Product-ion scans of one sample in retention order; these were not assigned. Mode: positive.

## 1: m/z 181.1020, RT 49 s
minor (up to 20%): [88.0333, 107.0529]
major (over 20%): [70.0676, 84.0461, 91.0582, 95.0511, 115.0591, 125.0751, 152.0589, 168.0735]

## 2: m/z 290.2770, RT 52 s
minor (up to 20%): [74.0644, 88.0424, 89.0840, 97.0285, 112.0416, 118.0912, 243.2555, 290.2787]
major (over 20%): [88.0794, 242.2543]

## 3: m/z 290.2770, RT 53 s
minor (up to 20%): [74.0634, 84.0475, 87.0364, 89.0822, 112.0435, 118.0902, 130.0673, 243.2593]
major (over 20%): [88.0799, 242.2545]

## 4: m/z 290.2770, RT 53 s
minor (up to 20%): [84.0491, 86.0983, 107.0527, 130.0710, 230.1474, 242.2933, 243.2587]
major (over 20%): [88.0789, 118.0892, 242.2542]

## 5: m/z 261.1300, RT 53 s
minor (up to 20%): [70.0685, 77.0424, 98.0634, 108.0567, 113.0743, 119.0538, 154.0779]
major (over 20%): [91.0575, 107.0527, 136.0795]

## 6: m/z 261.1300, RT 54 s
minor (up to 20%): [70.0684, 77.0417, 98.0626, 108.0550, 113.0750, 119.0526, 154.0781]
major (over 20%): [91.0577, 107.0531, 136.0797]

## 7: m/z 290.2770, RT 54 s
minor (up to 20%): [84.0860, 86.1009, 87.0458, 112.0445, 118.0921, 130.0695, 230.1471, 243.2552]
major (over 20%): [88.0775, 242.2540]

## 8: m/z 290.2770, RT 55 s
minor (up to 20%): [84.0449, 86.0971, 98.1014, 118.0911, 128.1094, 130.0705, 169.0786, 230.1472]
major (over 20%): [88.0797, 242.2546]

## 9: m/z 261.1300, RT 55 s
minor (up to 20%): [70.0684, 77.0423, 98.0625, 108.0559, 113.0747, 119.0526, 154.0773]
major (over 20%): [91.0575, 107.0528, 136.0797]

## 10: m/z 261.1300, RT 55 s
minor (up to 20%): [70.0683, 77.0417, 98.0631, 108.0556, 113.0745, 119.0528, 154.0781]
major (over 20%): [91.0572, 107.0526, 136.0800]

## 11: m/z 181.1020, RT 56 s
minor (up to 20%): [71.0731, 84.0496, 98.0624, 107.0538, 153.0624, 153.1084]
major (over 20%): [70.0674, 91.0569, 115.0573, 125.0753]

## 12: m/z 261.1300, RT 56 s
minor (up to 20%): [70.0690, 77.0410, 98.0634, 108.0553, 113.0743, 119.0528, 154.0775]
major (over 20%): [91.0576, 107.0526, 136.0795]

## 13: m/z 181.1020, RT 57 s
minor (up to 20%): [68.0510, 80.0518, 91.0582, 98.0618, 115.0543, 153.1057]
major (over 20%): [70.0690, 84.0478, 125.0750, 181.0999]

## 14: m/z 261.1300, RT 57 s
minor (up to 20%): [70.0682, 77.0418, 98.0629, 108.0552, 113.0742, 119.0534, 154.0777]
major (over 20%): [91.0574, 107.0527, 136.0795]

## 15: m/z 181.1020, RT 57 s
minor (up to 20%): [80.0538, 84.0494, 91.0567, 97.0821, 98.0637, 115.0583, 126.0766]
major (over 20%): [70.0684, 125.0755, 181.1020]

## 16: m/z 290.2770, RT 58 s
minor (up to 20%): [89.0834, 118.0902, 243.2575]
major (over 20%): [88.0790, 242.2537]

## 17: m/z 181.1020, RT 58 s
minor (up to 20%): [80.0544, 84.0483, 86.1023, 97.0812, 98.0637, 98.9628, 153.1065, 181.1040]
major (over 20%): [70.0677, 125.0744]

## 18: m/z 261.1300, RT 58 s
minor (up to 20%): [70.0679, 77.0415, 98.0633, 108.0554, 113.0749, 119.0528, 154.0776]
major (over 20%): [91.0574, 107.0525, 136.0795]

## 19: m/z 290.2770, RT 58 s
minor (up to 20%): [118.0902, 243.2565]
major (over 20%): [88.0792, 242.2535]

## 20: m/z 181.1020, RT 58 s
minor (up to 20%): [68.0519, 82.0680, 84.0486, 91.0576, 115.0567, 126.0805, 153.1074, 181.1012]
major (over 20%): [70.0679, 125.0748]

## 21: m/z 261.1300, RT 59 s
minor (up to 20%): [70.0681, 77.0416, 98.0632, 108.0565, 113.0748, 119.0522, 154.0774]
major (over 20%): [91.0574, 107.0525, 136.0798]

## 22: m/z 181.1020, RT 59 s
minor (up to 20%): [82.0686, 84.0495, 97.0802, 98.0650, 126.0791, 153.1094, 168.0719]
major (over 20%): [70.0674, 125.0741, 181.1027]

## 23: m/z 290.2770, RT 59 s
minor (up to 20%): [74.0628, 89.0806, 118.0902, 243.2552]
major (over 20%): [88.0789, 242.2538]

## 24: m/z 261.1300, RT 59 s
minor (up to 20%): [70.0681, 77.0421, 98.0638, 108.0560, 113.0746, 119.0525, 154.0778]
major (over 20%): [91.0577, 107.0526, 136.0796]

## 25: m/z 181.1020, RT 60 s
minor (up to 20%): [84.0493, 98.0640, 115.0566, 126.0763, 128.0516, 153.1106, 168.0767]
major (over 20%): [70.0689, 125.0745, 181.1002]

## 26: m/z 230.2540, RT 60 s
minor (up to 20%): [70.0676, 84.0472, 98.0604, 118.0673, 126.0792, 153.1124, 212.2420, 230.2508]
major (over 20%): [125.0745, 181.1022]

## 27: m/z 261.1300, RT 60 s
minor (up to 20%): [70.0686, 77.0427, 98.0623, 108.0564, 113.0743, 119.0532, 154.0770]
major (over 20%): [91.0574, 107.0527, 136.0791]

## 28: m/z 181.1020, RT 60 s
minor (up to 20%): [71.0696, 80.0541, 84.0499, 97.0788, 98.0631, 115.0537, 126.0772]
major (over 20%): [70.0682, 125.0750, 181.1031]

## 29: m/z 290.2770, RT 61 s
minor (up to 20%): [74.0636, 89.0819, 118.0899, 243.2568]
major (over 20%): [88.0790, 242.2536]

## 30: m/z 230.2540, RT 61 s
minor (up to 20%): [70.0666, 71.0891, 84.0464, 97.0783, 126.0768, 153.1057, 182.1046, 212.2451]
major (over 20%): [125.0751, 181.1006]

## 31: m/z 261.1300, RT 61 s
minor (up to 20%): [70.0684, 77.0419, 98.0622, 113.0743, 119.0528, 154.0787, 155.0841]
major (over 20%): [91.0579, 107.0527, 136.0797]

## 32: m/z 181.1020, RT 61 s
minor (up to 20%): [68.0513, 71.0702, 84.0476, 98.0623, 126.0762, 153.1069, 169.0690]
major (over 20%): [70.0682, 125.0752, 181.1018]

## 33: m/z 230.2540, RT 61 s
minor (up to 20%): [84.0478, 91.0586, 98.0629, 126.0756, 153.1061, 212.2416, 230.2508]
major (over 20%): [70.0677, 125.0742, 181.1026]

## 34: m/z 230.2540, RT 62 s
minor (up to 20%): [70.0689, 84.0485, 91.0570, 98.0643, 126.0774, 153.1079, 182.1024, 230.2527]
major (over 20%): [125.0751, 181.1011]

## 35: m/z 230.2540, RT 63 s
minor (up to 20%): [70.0696, 71.0893, 84.0479, 91.0584, 126.0755, 153.1035, 182.1085, 212.2416]
major (over 20%): [125.0747, 181.1020]

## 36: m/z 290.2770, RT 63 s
minor (up to 20%): [74.0629, 89.0820, 118.0904, 243.2571]
major (over 20%): [88.0792, 242.2541]

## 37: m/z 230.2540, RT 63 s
minor (up to 20%): [82.0639, 84.0476, 126.0773, 153.1058, 182.1040, 212.2437, 230.2515]
major (over 20%): [70.0680, 125.0754, 181.1017]

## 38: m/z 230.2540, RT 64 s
minor (up to 20%): [84.0473, 91.0569, 126.0776, 127.0813, 153.1092, 182.1011, 212.2379]
major (over 20%): [70.0686, 125.0748, 181.1011]

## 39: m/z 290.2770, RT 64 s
minor (up to 20%): [74.0639, 89.0817, 118.0901, 243.2568]
major (over 20%): [88.0791, 242.2536]

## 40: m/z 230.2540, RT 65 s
minor (up to 20%): [84.0500, 91.0570, 97.0799, 117.0536, 126.0777, 153.1067, 182.1036]
major (over 20%): [70.0680, 125.0745, 181.1023]

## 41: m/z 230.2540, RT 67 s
minor (up to 20%): [84.0488, 97.0793, 126.0784, 127.0575, 153.1067, 182.1033, 230.2570]
major (over 20%): [70.0698, 125.0747, 181.1027]

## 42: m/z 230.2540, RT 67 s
minor (up to 20%): [70.0682, 84.0478, 98.0632, 153.1057, 159.0959, 182.1049, 212.2407, 230.2535]
major (over 20%): [125.0748, 181.1018]

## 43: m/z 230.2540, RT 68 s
minor (up to 20%): [70.0672, 84.0481, 91.0586, 115.0553, 126.0774, 153.1077, 182.1034, 230.2533]
major (over 20%): [125.0753, 181.1030]

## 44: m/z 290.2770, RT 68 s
minor (up to 20%): [74.0621, 89.0847, 118.0899, 130.0699, 243.2590, 272.2649]
major (over 20%): [88.0790, 242.2538]

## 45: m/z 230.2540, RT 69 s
minor (up to 20%): [91.0602, 105.0677, 126.0807, 153.1068, 183.1094, 184.0777]
major (over 20%): [70.0682, 84.0468, 125.0747, 181.1018]

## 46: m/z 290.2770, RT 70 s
minor (up to 20%): [74.0614, 89.0836, 118.0894, 130.0676, 154.0678, 158.0643, 201.1078, 243.2579]
major (over 20%): [88.0793, 242.2552]

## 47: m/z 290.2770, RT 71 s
minor (up to 20%): [118.0936, 130.0684, 132.0490, 146.0644, 158.0646, 205.0785, 243.2519, 247.0838]
major (over 20%): [88.0794, 242.2559]

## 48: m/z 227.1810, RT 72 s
major (over 20%): [72.0461, 81.0727, 86.0999, 87.1039, 98.1003, 114.0970, 125.0728, 154.1644, 167.0671, 181.1042]

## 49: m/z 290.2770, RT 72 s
minor (up to 20%): [118.0695, 118.0909, 130.0692, 131.0816, 132.0525, 158.0660, 160.0689, 217.0973]
major (over 20%): [88.0800, 242.2538]

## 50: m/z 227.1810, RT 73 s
major (over 20%): [70.0679, 79.0574, 86.1000, 91.0613, 98.1005, 114.0968, 120.0421, 125.0767, 181.0891, 182.1593]

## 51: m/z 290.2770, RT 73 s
minor (up to 20%): [89.0842, 118.0905, 144.0483, 158.0590, 160.0708, 247.0906]
major (over 20%): [88.0796, 130.0658, 242.2522, 243.2593]

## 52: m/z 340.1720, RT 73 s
minor (up to 20%): [109.0789, 137.0746, 190.1008, 206.1362, 219.1043, 233.1196, 235.1346]
major (over 20%): [107.0525, 136.0672, 234.1296]

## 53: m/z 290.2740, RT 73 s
minor (up to 20%): [118.0916, 120.0522, 131.0738, 132.0730, 146.0629, 158.0646]
major (over 20%): [88.0778, 128.0535, 130.0676, 242.2518]

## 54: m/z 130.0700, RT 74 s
minor (up to 20%): [74.0151, 78.0441, 84.0844, 92.0622, 102.0539, 103.0455, 103.0573]
major (over 20%): [77.0417, 128.0506, 130.0683]

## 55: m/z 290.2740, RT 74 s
minor (up to 20%): [120.0473, 130.0667, 132.0466, 160.0728, 243.2580, 247.1004]
major (over 20%): [88.0792, 158.0663, 202.9286, 242.2549]

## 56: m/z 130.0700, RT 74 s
minor (up to 20%): [62.0182, 84.0488, 101.0439, 102.0530, 104.0566, 117.0591, 128.0547]
major (over 20%): [77.0412, 103.0581, 130.0697]

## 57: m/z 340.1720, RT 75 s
minor (up to 20%): [137.0741, 162.1059, 190.1018, 218.0992, 219.1078, 233.1207, 235.1353]
major (over 20%): [107.0538, 136.0677, 234.1304]

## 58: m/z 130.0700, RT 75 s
minor (up to 20%): [80.9791, 84.0843, 85.0930, 91.0594, 102.0484, 104.0595, 128.0535]
major (over 20%): [77.0417, 103.0590, 130.0680]

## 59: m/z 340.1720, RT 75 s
minor (up to 20%): [100.1140, 137.0751, 177.0890, 206.1312, 218.0968, 219.1060, 235.1277]
major (over 20%): [107.0532, 136.0672, 234.1292]

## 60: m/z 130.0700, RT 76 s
minor (up to 20%): [84.0777, 84.0849, 91.0580, 102.0517, 104.0588, 128.0588]
major (over 20%): [77.0418, 78.0441, 103.0573, 130.0698]

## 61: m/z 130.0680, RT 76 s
minor (up to 20%): [76.0339, 84.0828, 91.0537, 92.0621, 95.0554, 128.0618]
major (over 20%): [65.0361, 77.0430, 103.0560, 130.0694]

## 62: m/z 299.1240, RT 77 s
minor (up to 20%): [131.0738, 158.9520, 254.1008, 255.1056, 256.1019, 269.1120, 270.1178]
major (over 20%): [130.0694, 143.0767, 154.0685]

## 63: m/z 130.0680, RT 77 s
minor (up to 20%): [60.0016, 78.0455, 84.0473, 84.0861, 91.0565, 102.0520, 128.0516]
major (over 20%): [77.0429, 103.0582, 130.0697]

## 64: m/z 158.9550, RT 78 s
minor (up to 20%): [77.0421, 89.0412, 102.0503, 104.0592, 116.0514, 128.0524, 129.0585, 131.0719]
major (over 20%): [103.0569, 130.0685]

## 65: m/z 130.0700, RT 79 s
minor (up to 20%): [74.0141, 75.0240, 84.0463, 84.0846, 102.0453, 127.0496, 128.0543]
major (over 20%): [77.0415, 103.0563, 130.0690]

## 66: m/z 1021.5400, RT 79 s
minor (up to 20%): [217.0872, 340.2684]
major (over 20%): [136.0793, 184.2104, 199.0795, 278.1194, 327.2693, 347.1431, 396.3014, 493.3203]

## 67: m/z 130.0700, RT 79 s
minor (up to 20%): [78.0389, 84.0515, 89.0359, 90.0531, 98.9633, 102.0503, 128.0540]
major (over 20%): [77.0411, 103.0587, 130.0692]

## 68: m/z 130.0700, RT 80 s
minor (up to 20%): [64.0319, 78.0363, 89.0381, 97.9532, 101.0427, 102.0525, 128.0510]
major (over 20%): [77.0429, 103.0572, 130.0673]

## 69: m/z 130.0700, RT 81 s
minor (up to 20%): [78.0468, 98.9610, 101.0424, 102.0511, 127.0435, 128.0541, 128.0667]
major (over 20%): [77.0418, 103.0589, 130.0696]

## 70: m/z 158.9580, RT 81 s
minor (up to 20%): [77.0423, 101.0393, 102.0495, 104.0569, 128.0526, 129.0614, 131.0742]
major (over 20%): [103.0568, 130.0689]

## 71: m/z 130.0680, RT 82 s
minor (up to 20%): [84.0488, 90.0429, 92.9733, 101.0405, 102.0487, 128.0543]
major (over 20%): [77.0424, 103.0577, 130.0683]

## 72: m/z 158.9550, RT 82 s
minor (up to 20%): [77.0417, 78.0363, 102.0500, 128.0531, 129.0600, 131.0732]
major (over 20%): [103.0564, 130.0689]

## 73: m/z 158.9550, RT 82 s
minor (up to 20%): [77.0417, 102.0491, 128.0533, 129.0593, 131.0725]
major (over 20%): [103.0576, 130.0688]

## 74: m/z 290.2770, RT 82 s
minor (up to 20%): [132.0470, 220.0999, 234.0814]
major (over 20%): [88.0771, 103.0593, 115.0596, 119.0483, 130.0715, 158.0628, 242.2521]

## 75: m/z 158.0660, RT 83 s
minor (up to 20%): [77.0417, 102.0493, 128.0529, 129.0614, 131.0725]
major (over 20%): [103.0574, 130.0688]

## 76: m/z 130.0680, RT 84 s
minor (up to 20%): [78.0462, 79.0621, 84.0543, 85.0479, 91.0556, 102.0467, 128.0502]
major (over 20%): [77.0415, 103.0587, 130.0694]

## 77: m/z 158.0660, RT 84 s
minor (up to 20%): [77.0419, 102.0509, 128.0539, 129.0612, 131.0718]
major (over 20%): [103.0573, 130.0684]

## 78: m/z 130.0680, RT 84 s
minor (up to 20%): [75.0277, 78.0345, 91.0594, 104.0666, 115.0475, 118.9176, 128.0491]
major (over 20%): [77.0425, 103.0575, 130.0704]

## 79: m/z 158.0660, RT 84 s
minor (up to 20%): [102.0503, 128.0534, 129.0596, 131.0712]
major (over 20%): [77.0410, 103.0572, 130.0685]

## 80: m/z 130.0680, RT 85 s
minor (up to 20%): [75.0288, 75.9226, 78.0447, 101.0424, 102.0508, 104.0448, 128.0546]
major (over 20%): [77.0413, 103.0569, 130.0690]

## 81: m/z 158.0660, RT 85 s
minor (up to 20%): [102.0485, 128.0531, 129.0596, 131.0731]
major (over 20%): [77.0418, 103.0578, 130.0689]

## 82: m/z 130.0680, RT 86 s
minor (up to 20%): [91.0613, 101.0416, 102.0464, 103.0345, 103.0567, 104.0622, 117.0602, 128.0547]
major (over 20%): [77.0410, 130.0699]

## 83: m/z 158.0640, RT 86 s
minor (up to 20%): [77.0421, 102.0501, 104.0587, 128.0525, 129.0603, 131.0745]
major (over 20%): [103.0565, 130.0689]

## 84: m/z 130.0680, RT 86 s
minor (up to 20%): [78.0414, 101.0414, 102.0533, 104.0609, 105.0696, 117.0596, 128.0527]
major (over 20%): [77.0418, 103.0586, 130.0669]

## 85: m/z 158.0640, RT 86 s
minor (up to 20%): [77.0416, 102.0491, 128.0534, 129.0614, 131.0718]
major (over 20%): [103.0576, 130.0691]

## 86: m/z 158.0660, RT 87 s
minor (up to 20%): [77.0421, 102.0502, 128.0533, 129.0617, 131.0728]
major (over 20%): [103.0578, 130.0689]

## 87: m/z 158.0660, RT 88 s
minor (up to 20%): [77.0417, 78.0458, 102.0492, 128.0538, 129.0606, 131.0714]
major (over 20%): [103.0574, 130.0689]

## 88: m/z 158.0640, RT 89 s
minor (up to 20%): [77.0416, 102.0486, 128.0543, 129.0615, 131.0715]
major (over 20%): [103.0576, 130.0694]

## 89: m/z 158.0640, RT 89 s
minor (up to 20%): [102.0500, 128.0544, 129.0606, 131.0714]
major (over 20%): [77.0419, 103.0574, 130.0688]

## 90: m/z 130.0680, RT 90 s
minor (up to 20%): [77.0634, 77.0917, 88.0798, 98.9645, 116.9710, 128.0515, 128.0626]
major (over 20%): [77.0417, 103.0565, 130.0705]

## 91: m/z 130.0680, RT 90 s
minor (up to 20%): [78.0386, 78.0487, 91.0608, 98.9674, 101.0439, 102.0481, 128.0672]
major (over 20%): [77.0411, 103.0567, 130.0682]

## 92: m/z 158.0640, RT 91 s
minor (up to 20%): [77.0417, 102.0490, 128.0533, 129.0614, 131.0721]
major (over 20%): [103.0572, 130.0690]

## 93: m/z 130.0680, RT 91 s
minor (up to 20%): [102.0524, 104.0617, 105.0665, 116.0663, 117.9712]
major (over 20%): [77.0416, 103.0566, 128.0534, 130.0693]

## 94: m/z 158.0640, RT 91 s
minor (up to 20%): [102.0494, 128.0537, 129.0598, 131.0729]
major (over 20%): [77.0417, 103.0577, 130.0688]

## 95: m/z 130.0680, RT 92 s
minor (up to 20%): [78.0455, 101.0430, 102.0520, 103.0588, 104.0600, 128.0527]
major (over 20%): [77.0416, 130.0687]

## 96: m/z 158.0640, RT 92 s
minor (up to 20%): [77.0416, 102.0493, 128.0538, 129.0605, 131.0723]
major (over 20%): [103.0571, 130.0688]

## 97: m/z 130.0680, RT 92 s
minor (up to 20%): [78.0490, 102.0506, 104.0582, 128.0538]
major (over 20%): [77.0408, 103.0575, 130.0685]

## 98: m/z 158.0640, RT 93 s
minor (up to 20%): [102.0493, 128.0530, 129.0589, 131.0725]
major (over 20%): [77.0418, 103.0576, 130.0691]

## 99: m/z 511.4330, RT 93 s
minor (up to 20%): [88.1161, 100.1125, 110.0606, 171.1624, 182.1614, 183.1607, 209.1683]
major (over 20%): [170.1577, 198.1552, 210.1546]

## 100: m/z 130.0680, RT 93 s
minor (up to 20%): [78.0456, 97.9575, 98.9641, 101.0441, 102.0493, 104.0633, 128.0545]
major (over 20%): [77.0415, 103.0575, 130.0690]

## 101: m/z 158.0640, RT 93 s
minor (up to 20%): [102.0495, 128.0528, 129.0607, 131.0727]
major (over 20%): [77.0416, 103.0576, 130.0688]

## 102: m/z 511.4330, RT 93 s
minor (up to 20%): [88.1151, 100.1173, 199.1618, 210.1551, 228.1570]
major (over 20%): [170.1580, 182.1550, 198.1532, 209.1657, 314.2926]

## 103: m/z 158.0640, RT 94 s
minor (up to 20%): [77.0419, 102.0503, 128.0531, 129.0605, 131.0723]
major (over 20%): [103.0574, 130.0691]

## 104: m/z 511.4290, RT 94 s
minor (up to 20%): [177.0675, 182.1609, 203.1069, 210.1542, 242.2534]
major (over 20%): [170.1590, 198.1542, 209.1708, 267.1201, 314.2890]

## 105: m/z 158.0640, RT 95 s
minor (up to 20%): [77.0419, 102.0496, 128.0535, 129.0602, 131.0723]
major (over 20%): [103.0578, 130.0688]

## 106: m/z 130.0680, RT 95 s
minor (up to 20%): [78.0433, 81.9351, 91.0581, 101.0441, 102.0500, 104.0630, 128.0538]
major (over 20%): [77.0425, 103.0585, 130.0691]

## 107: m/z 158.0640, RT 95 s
minor (up to 20%): [102.0501, 128.0538, 129.0592, 131.0713]
major (over 20%): [77.0416, 103.0575, 130.0690]

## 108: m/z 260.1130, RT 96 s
major (over 20%): [107.0534, 115.0566, 118.9241, 130.0677, 142.0680, 143.0776, 154.0698, 230.1011, 231.1044, 232.1170]

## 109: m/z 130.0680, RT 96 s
minor (up to 20%): [98.9666, 102.0525, 116.0639, 116.1157, 124.9676]
major (over 20%): [77.0413, 91.0567, 103.0605, 128.0560, 130.0696]

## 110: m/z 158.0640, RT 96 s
minor (up to 20%): [77.0416, 102.0498, 128.0535, 129.0593, 131.0716]
major (over 20%): [103.0574, 130.0690]

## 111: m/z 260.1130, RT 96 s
minor (up to 20%): [216.0827]
major (over 20%): [118.9251, 128.0484, 130.0688, 142.0703, 143.0760, 154.0697, 230.1048, 231.1101, 232.1194]

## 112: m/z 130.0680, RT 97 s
minor (up to 20%): [104.0575, 115.0558, 115.9673, 126.9613, 128.0699]
major (over 20%): [77.0422, 91.0572, 103.0589, 128.0529, 130.0713]

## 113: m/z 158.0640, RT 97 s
minor (up to 20%): [77.0415, 91.0575, 102.0495, 128.0531, 129.0628, 131.0723]
major (over 20%): [103.0582, 130.0689]

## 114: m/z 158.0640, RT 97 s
minor (up to 20%): [102.0458, 103.0569, 128.0542, 129.0601, 131.0700]
major (over 20%): [77.0424, 130.0687]

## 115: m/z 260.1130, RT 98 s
minor (up to 20%): [115.0584, 131.0714, 190.0676, 216.0951, 217.0939]
major (over 20%): [130.0688, 143.0757, 154.0685, 230.1020, 231.1077]

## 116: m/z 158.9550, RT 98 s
minor (up to 20%): [102.0506, 104.0636, 128.0528, 129.0603, 131.0721]
major (over 20%): [77.0412, 103.0569, 130.0693]

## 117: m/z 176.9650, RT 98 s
minor (up to 20%): [124.9505, 128.0548, 131.0722]
major (over 20%): [78.9877, 80.9786, 98.9868, 103.0551, 130.0694, 140.9453, 158.9560]

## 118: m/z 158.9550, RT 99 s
minor (up to 20%): [77.0411, 91.0581, 102.0498, 128.0530, 129.0614, 131.0718]
major (over 20%): [103.0573, 130.0701]
